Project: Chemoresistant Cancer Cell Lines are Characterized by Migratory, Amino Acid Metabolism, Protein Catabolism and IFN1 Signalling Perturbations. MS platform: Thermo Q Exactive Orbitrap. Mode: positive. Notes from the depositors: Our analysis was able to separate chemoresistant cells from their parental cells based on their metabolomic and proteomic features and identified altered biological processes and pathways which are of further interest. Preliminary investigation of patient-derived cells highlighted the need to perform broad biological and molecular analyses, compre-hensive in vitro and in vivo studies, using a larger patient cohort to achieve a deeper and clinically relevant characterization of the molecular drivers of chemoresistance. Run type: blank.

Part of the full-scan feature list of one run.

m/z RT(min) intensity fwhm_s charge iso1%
826.7391 16.11 9.0e5 81 - -
415.2234 16.13 1.1e6 50 - -
991.7609 16.13 1.0e6 14 - -
296.9038 16.13 8.4e5 9 - -
980.7687 16.13 8.1e5 9 - -
98.3075 16.13 6.5e5 14 - -
612.8329 16.14 1.0e6 9 - -
610.9167 16.14 7.6e5 30 - -
728.3213 16.16 1.1e6 85 - -
823.2950 16.16 7.1e5 6 - -
87.7577 16.16 3.7e5 9 - -
1127.7207 16.17 1.2e6 35 - -
896.7864 16.17 9.6e5 27 - -
1022.7584 16.17 9.1e5 18 - -
340.8628 16.17 8.3e5 136 - -
169.9801 16.19 8.4e5 50 - -
572.8510 16.19 7.8e5 38 - -
426.8693 16.19 6.6e5 10 - -
92.0584 16.19 5.1e5 63 - -
126.3008 16.19 4.3e5 10 - -
144.9977 16.20 9.3e5 12 - -
1126.2502 16.20 7.3e5 16 - -
95.8678 16.20 6.8e5 7 - -
1084.7641 16.20 6.7e5 8 - -
100.7530 16.20 4.2e5 7 - -
135.6318 16.20 3.8e5 5 - -
86.5365 16.22 1.2e6 19 - -
380.9262 16.22 8.4e5 39 - -
173.0785 16.22 6.0e5 8 - -
105.1993 16.23 6.9e5 21 - -
234.8935 16.25 8.9e5 19 - -
1243.7074 16.25 8.7e5 16 - -
1033.2513 16.25 7.4e5 12 - -
884.8830 16.25 7.2e5 5 - -
1000.7808 16.25 6.6e5 6 - -
553.8150 16.25 6.1e5 11 - -
499.8291 16.25 5.8e5 5 - -
1210.2358 16.25 5.8e5 6 - -
970.7775 16.26 9.6e5 11 - -
114.5308 16.26 7.7e5 91 - -
95.8677 16.26 7.0e5 5 - -
1253.6957 16.28 7.9e5 8 - -
213.9395 16.28 7.4e5 48 - -
991.2567 16.28 5.5e5 12 2 145
770.8130 16.29 7.9e5 7 - -
1064.7504 16.31 8.3e5 15 - -
740.8156 16.32 6.3e5 7 - -
780.8258 16.34 1.2e6 8 - -
128.2155 16.34 5.1e5 7 - -
1159.7229 16.35 1.0e6 11 - -
1042.7711 16.35 7.0e5 5 - -
426.2149 16.35 6.0e5 14 - -
509.8498 16.35 5.8e5 13 - -
950.7374 16.37 1.1e6 33 - -
716.8954 16.37 7.3e5 14 - -
95.8677 16.37 6.3e5 6 - -
144.9366 16.38 5.8e5 21 - -
145.0048 16.40 9.7e5 7 - -
253.9319 16.42 1.0e6 5 - -
612.8339 16.42 9.8e5 9 - -
812.8031 16.42 6.7e5 11 - -
145.0282 16.43 7.6e5 36 - -
884.7048 16.43 6.5e5 10 - -
238.9147 16.43 5.1e5 8 - -
217.1051 16.43 5.1e5 6 - -
236.9221 16.45 1.1e6 7 - -
98.3106 16.46 1.0e6 23 - -
93.6446 16.46 4.4e5 14 - -
1043.7363 16.48 9.3e5 6 - -
1075.7409 16.48 7.5e5 35 - -
686.3311 16.48 5.9e5 28 - -
917.7672 16.49 7.9e5 18 - -
675.8406 16.49 7.2e5 21 - -
95.8677 16.49 6.1e5 5 - -
696.8562 16.51 1.2e6 18 - -
363.2441 16.51 7.7e5 8 - -
664.8500 16.51 7.1e5 9 - -
356.2785 16.51 5.4e5 5 - -
896.7870 16.51 5.2e5 9 - -
1251.7224 16.52 9.1e5 14 - -
832.8150 16.52 8.6e5 21 - -
1034.7233 16.52 8.4e5 13 - -
1168.2484 16.52 6.6e5 9 - -
448.8502 16.52 5.8e5 7 - -
499.8280 16.54 5.4e5 10 - -
391.2840 16.55 5.0e5 6 - -
579.8655 16.57 1.1e6 49 - -
938.7771 16.57 7.5e5 14 - -
89.1073 16.57 5.3e5 12 - -
875.7778 16.58 1.2e6 4 - -
1169.7119 16.58 9.3e5 17 - -
1106.2410 16.58 8.9e5 17 2 115
703.4989 16.58 7.6e5 70 - -
253.9318 16.58 6.9e5 30 - -
823.2970 16.58 5.9e5 8 - -
1126.2510 16.58 5.6e5 7 - -
318.8846 16.60 9.6e5 7 - -
86.5358 16.60 8.3e5 9 - -
707.8106 16.60 8.3e5 22 - -
656.8349 16.60 7.8e5 17 - -
234.8934 16.60 6.8e5 14 - -
95.8678 16.61 6.1e5 12 - -
623.8254 16.61 5.4e5 12 - -
826.7360 16.63 8.2e5 8 - -
694.7850 16.63 6.8e5 7 - -
581.8378 16.63 5.9e5 23 - -
764.7398 16.63 5.6e5 19 - -
173.0786 16.63 5.0e5 6 - -
1211.7033 16.64 9.4e5 11 - -
144.9350 16.64 7.5e5 20 - -
570.8018 16.64 5.8e5 6 - -
86.5365 16.67 8.9e5 20 - -
1222.7249 16.67 8.7e5 17 - -
186.9567 16.67 6.7e5 20 - -
464.9172 16.67 5.9e5 5 - -
633.3482 16.69 9.5e5 14 - -
778.9024 16.69 6.1e5 10 - -
238.9147 16.69 5.9e5 5 - -
144.9666 16.70 8.7e5 10 - -
749.8020 16.70 7.9e5 13 - -
147.0014 16.70 6.2e5 5 - -
1001.7481 16.70 5.9e5 5 - -
1251.7237 16.70 4.9e5 10 - -
146.9581 16.70 4.8e5 10 - -
728.8220 16.70 4.6e5 7 - -
144.9603 16.72 1.0e6 17 - -
275.9397 16.72 6.5e5 20 - -
610.9164 16.73 6.2e5 16 - -
706.8402 16.75 7.5e5 11 - -
442.8759 16.75 3.5e5 9 - -
1084.2577 16.76 6.2e5 5 - -
340.2392 16.78 5.9e5 6 - -
464.8581 16.78 4.6e5 15 - -
105.9569 16.78 3.9e5 10 - -
168.9313 16.79 6.8e5 21 - -
351.2728 16.79 5.6e5 53 - -
144.9975 16.81 1.1e6 10 - -
128.9150 16.81 9.4e5 10 - -
415.2227 16.81 6.8e5 7 - -
770.3130 16.81 5.9e5 8 - -
864.7892 16.82 6.0e5 10 - -
234.8935 16.84 5.8e5 13 - -
464.8482 16.85 4.1e5 6 - -
780.8318 16.87 7.4e5 5 - -
393.8637 16.87 6.2e5 24 - -
537.8756 16.87 6.1e5 10 - -
212.9462 16.87 5.4e5 15 - -
128.9911 16.91 9.6e5 14 - -
363.2442 16.91 9.0e5 20 - -
144.9589 16.91 6.7e5 15 - -
739.8134 16.91 5.2e5 10 - -
296.9038 16.93 5.5e5 7 - -
268.8934 16.93 3.4e5 8 - -
217.1055 16.94 5.2e5 5 - -
832.8154 16.94 4.4e5 8 - -
324.8256 16.97 4.7e5 15 - -
464.3350 16.99 9.9e5 22 - -
100.1120 16.99 4.4e5 35 - -
103.9507 16.99 4.2e5 13 - -
147.0276 16.99 3.7e5 10 - -
145.0303 17.00 7.6e5 6 - -
104.9589 17.00 5.5e5 90 - -
118.0824 17.00 3.4e5 8 - -
90.0914 17.02 6.0e5 31 - -
144.9354 17.03 9.8e5 20 - -
128.9149 17.03 6.9e5 12 - -
146.9341 17.03 4.5e5 78 - -
162.9290 17.03 4.4e5 30 - -
250.1186 17.03 3.9e5 68 - -
130.1591 17.03 3.9e5 49 - -
352.7546 17.08 5.1e5 16 - -
250.1605 17.08 4.6e5 9 - -
147.0257 17.08 4.3e5 33 - -
266.8804 17.08 3.8e5 10 - -
396.2182 17.09 6.1e5 11 - -
212.0845 17.09 4.2e5 9 - -
202.9217 17.11 5.6e5 40 - -
217.1058 17.11 3.2e5 12 - -
237.9232 17.12 4.4e5 8 - -
160.9167 17.12 3.5e5 5 - -
146.9682 17.14 1.1e6 53 - -
147.0002 17.14 1.1e6 5 - -
144.9595 17.14 1.1e6 10 - -
146.9642 17.14 7.0e5 17 - -
370.0131 17.14 3.5e5 6 - -
210.8989 17.17 1.1e6 15 - -
151.8616 17.17 4.7e5 90 - -
322.8671 17.17 4.0e5 11 - -
322.8275 17.17 3.8e5 18 - -
95.0605 17.19 7.0e5 35 - -
88.0757 17.19 3.2e5 70 - -
192.1384 17.20 7.0e5 61 - -
268.8930 17.20 5.0e5 25 - -
128.9170 17.20 3.7e5 9 - -
118.0823 17.20 3.7e5 5 - -
153.8594 17.20 3.6e5 41 - -
326.8275 17.20 2.2e5 6 - -
212.8971 17.22 1.1e6 107 - -
128.9432 17.22 7.3e5 4 - -
413.2886 17.22 3.6e5 13 - -
235.0802 17.22 3.5e5 12 - -
131.9617 17.23 7.3e5 18 - -
212.1056 17.23 3.9e5 11 - -
103.9505 17.23 3.4e5 15 - -
171.1490 17.26 4.5e5 33 - -
89.0710 17.26 3.6e5 18 - -
232.1906 17.26 3.1e5 16 - -
332.8517 17.26 3.0e5 9 - -
822.7924 17.31 3.3e5 6 - -
400.2436 17.34 3.4e5 8 - -
133.9598 17.34 2.3e5 9 - -
196.8842 17.35 1.1e6 97 - -
414.7812 17.35 4.2e5 37 - -
139.0502 17.35 2.9e5 4 - -
144.9370 17.38 9.2e5 28 - -
324.8655 17.38 3.6e5 8 - -
915.7920 17.38 3.2e5 9 - -
104.1070 17.40 5.8e5 28 - -
239.1275 17.40 4.8e5 11 - -
1136.7381 17.40 3.9e5 4 - -
335.8087 17.40 3.2e5 10 - -
372.7506 17.40 3.0e5 9 - -
186.1236 17.40 2.7e5 8 - -
500.7126 17.40 2.7e5 12 - -
151.0969 17.40 2.5e5 11 - -
233.8905 17.41 4.8e5 16 - -
225.1316 17.41 3.9e5 20 - -
343.3066 17.41 3.8e5 10 - -
217.1062 17.41 3.4e5 20 - -
342.2643 17.41 2.9e5 6 - -
136.0756 17.43 4.9e5 24 - -
831.8107 17.43 3.6e5 6 - -
352.7543 17.43 3.4e5 6 - -
370.0127 17.43 3.1e5 17 - -
92.0584 17.43 3.0e5 79 - -
1052.7532 17.45 5.9e5 14 - -
145.0302 17.46 9.6e5 14 - -
417.7744 17.46 8.5e5 35 - -
113.0709 17.46 2.5e5 13 - -
330.1236 17.48 5.1e5 62 - -
145.0096 17.48 3.2e5 8 - -
126.1028 17.48 2.1e5 9 - -
504.7091 17.49 5.3e5 67 - -
398.8248 17.49 2.5e5 8 - -
104.0706 17.51 7.2e5 34 - -
209.1649 17.51 6.6e5 82 - -
235.8884 17.51 3.7e5 7 - -
122.9802 17.51 3.6e5 34 - -
133.1050 17.51 3.5e5 9 - -
333.8110 17.51 3.4e5 18 - -
281.8200 17.52 1.2e6 86 - -
400.2439 17.52 5.3e5 15 - -
272.2331 17.52 4.1e5 10 - -
147.0042 17.54 4.9e5 12 - -
349.7663 17.54 4.6e5 22 - -
144.9579 17.55 8.2e5 6 - -
175.1191 17.55 7.2e5 28 - -
151.0292 17.55 3.5e5 19 - -
214.8950 17.57 2.8e5 6 - -
147.0004 17.58 8.1e5 16 - -
946.7907 17.58 3.0e5 11 - -
144.9343 17.60 7.9e5 17 - -
119.1179 17.60 7.2e5 16 - -
424.7406 17.60 2.9e5 10 - -
151.0968 17.60 2.5e5 9 - -
121.9581 17.61 9.3e5 49 - -
146.9564 17.61 5.4e5 8 - -
103.9502 17.61 3.4e5 10 - -
862.8091 17.61 2.7e5 6 - -
164.9814 17.63 9.4e5 30 - -
166.9801 17.63 7.0e5 6 - -
343.3057 17.63 3.5e5 6 - -
217.0683 17.63 2.9e5 6 - -
462.3498 17.64 4.0e5 9 - -
268.8930 17.66 2.8e5 12 - -
502.7111 17.67 5.8e5 44 - -
279.1590 17.67 4.0e5 66 - -
322.8275 17.67 3.8e5 7 - -
332.8520 17.69 2.7e5 11 - -
213.1234 17.69 2.2e5 5 - -
372.7512 17.69 2.0e5 6 - -
147.1687 17.71 2.2e5 13 - -
413.2883 17.72 5.9e5 15 - -
113.0709 17.72 3.6e5 15 - -
233.8759 17.72 2.5e5 7 - -
333.8113 17.74 4.3e5 33 - -
322.8672 17.74 3.7e5 36 - -
331.8129 17.74 3.3e5 13 - -
477.3310 17.74 3.2e5 10 - -
246.8762 17.75 8.7e5 26 - -
147.0273 17.75 4.8e5 124 - -
342.2654 17.75 3.2e5 7 - -
276.1957 17.77 9.3e5 74 - -
257.1499 17.77 4.2e5 60 - -
130.0496 17.77 2.5e5 5 - -
125.9535 17.78 4.4e5 49 - -
322.8275 17.78 3.7e5 9 - -
343.3064 17.78 3.5e5 9 - -
193.8911 17.80 2.9e5 8 - -
123.9549 17.81 6.4e5 38 - -
214.0998 17.81 4.2e5 64 - -
123.0404 17.81 3.3e5 22 - -
334.8733 17.81 3.1e5 8 - -
462.8503 17.81 2.7e5 8 - -
139.0180 17.83 8.8e5 36 - -
89.0710 17.83 2.8e5 13 - -
106.9571 17.83 2.2e5 5 - -
146.9606 17.84 9.0e5 9 - -
250.8916 17.84 8.2e5 15 - -
456.3536 17.84 4.4e5 16 - -
396.8744 17.84 3.0e5 7 - -
85.0639 17.84 2.7e5 39 - -
498.4010 17.84 2.5e5 7 - -
290.8840 17.87 5.3e5 10 - -
146.9962 17.89 6.8e5 42 - -
120.0655 17.89 4.2e5 33 - -
133.1052 17.89 3.4e5 38 - -
277.1991 17.89 1.9e5 6 - -
184.9202 17.90 1.0e6 14 - -
145.0279 17.90 9.5e5 41 - -
288.2533 17.90 7.3e5 50 - -
327.8465 17.90 7.2e5 75 - -
97.9914 17.90 6.7e5 38 - -
229.1812 17.90 6.0e5 16 - -
119.0896 17.90 5.3e5 90 - -
146.9257 17.90 4.6e5 17 - -
153.8594 17.90 4.4e5 37 - -
340.3154 17.90 3.0e5 6 - -
151.0289 17.90 2.7e5 11 - -
146.0812 17.92 4.6e5 15 - -
144.9329 17.92 4.5e5 4 - -
208.0869 17.92 3.6e5 37 - -
506.7075 17.92 3.4e5 14 - -
136.0756 17.92 3.3e5 7 - -
285.8170 17.93 6.8e5 68 - -
300.2037 17.93 4.8e5 42 - -
139.0502 17.93 3.6e5 14 - -
300.8450 17.93 2.8e5 22 - -
340.2169 17.95 6.6e5 91 - -
100.1121 17.95 4.9e5 20 - -
272.2331 17.95 4.2e5 13 - -
383.2170 17.95 3.6e5 11 - -
326.8635 17.95 3.5e5 6 - -
414.7809 17.95 3.3e5 27 - -
332.1218 17.95 2.8e5 15 - -
145.8696 17.95 2.8e5 7 - -
500.7140 17.95 2.3e5 13 - -
277.2294 17.97 6.6e5 48 - -
349.7661 17.97 5.7e5 28 - -
350.8482 17.97 3.2e5 7 - -
239.1274 17.97 3.1e5 7 - -
266.8655 17.98 6.4e5 13 - -
375.2390 17.98 4.0e5 15 - -
574.8065 17.98 3.3e5 5 - -
413.2883 18.00 4.5e5 27 - -
114.0915 18.00 4.5e5 46 - -
217.1068 18.00 3.9e5 27 - -
130.0861 18.00 3.5e5 16 - -
122.9803 18.00 3.1e5 6 - -
133.9597 18.00 2.6e5 22 - -
200.8941 18.01 9.8e5 14 - -
328.8637 18.01 4.0e5 7 - -
462.3499 18.01 3.8e5 10 - -
324.8656 18.01 3.4e5 9 - -
147.0002 18.03 7.4e5 8 - -
215.0354 18.03 6.2e5 43 - -
130.1591 18.03 3.5e5 30 - -
340.2044 18.03 2.6e5 11 - -
119.0603 18.03 2.5e5 9 - -
332.2576 18.03 2.5e5 11 - -
391.2841 18.04 7.0e5 43 - -
284.8377 18.04 2.8e5 6 - -
590.7810 18.04 2.7e5 6 - -
606.7545 18.06 2.7e5 7 - -
166.0861 18.07 3.9e5 11 - -
372.2496 18.07 3.4e5 13 - -
282.8397 18.09 7.5e5 18 - -
331.7557 18.10 7.0e5 28 - -
217.0330 18.10 2.9e5 16 - -
600.4042 18.12 5.0e5 21 - -
100.1121 18.12 3.9e5 16 - -
144.9347 18.13 8.8e5 38 - -
145.0077 18.13 5.5e5 8 - -
232.1905 18.13 4.3e5 37 - -
146.9321 18.13 4.2e5 8 - -
343.3062 18.13 4.0e5 20 - -
145.0041 18.15 1.0e6 7 - -
144.9576 18.15 4.6e5 6 - -
504.7091 18.15 4.0e5 35 - -
131.1177 18.15 2.3e5 8 - -
130.0862 18.16 4.0e5 22 - -
225.1315 18.16 3.8e5 36 - -
151.0291 18.16 2.7e5 16 - -
383.2181 18.16 2.7e5 6 - -
122.9456 18.19 3.9e5 46 - -
158.1539 18.19 2.8e5 12 - -
120.0654 18.22 2.3e5 5 - -
146.9589 18.26 7.1e5 5 - -
456.3526 18.26 2.5e5 7 - -
144.1031 18.27 4.7e5 12 - -
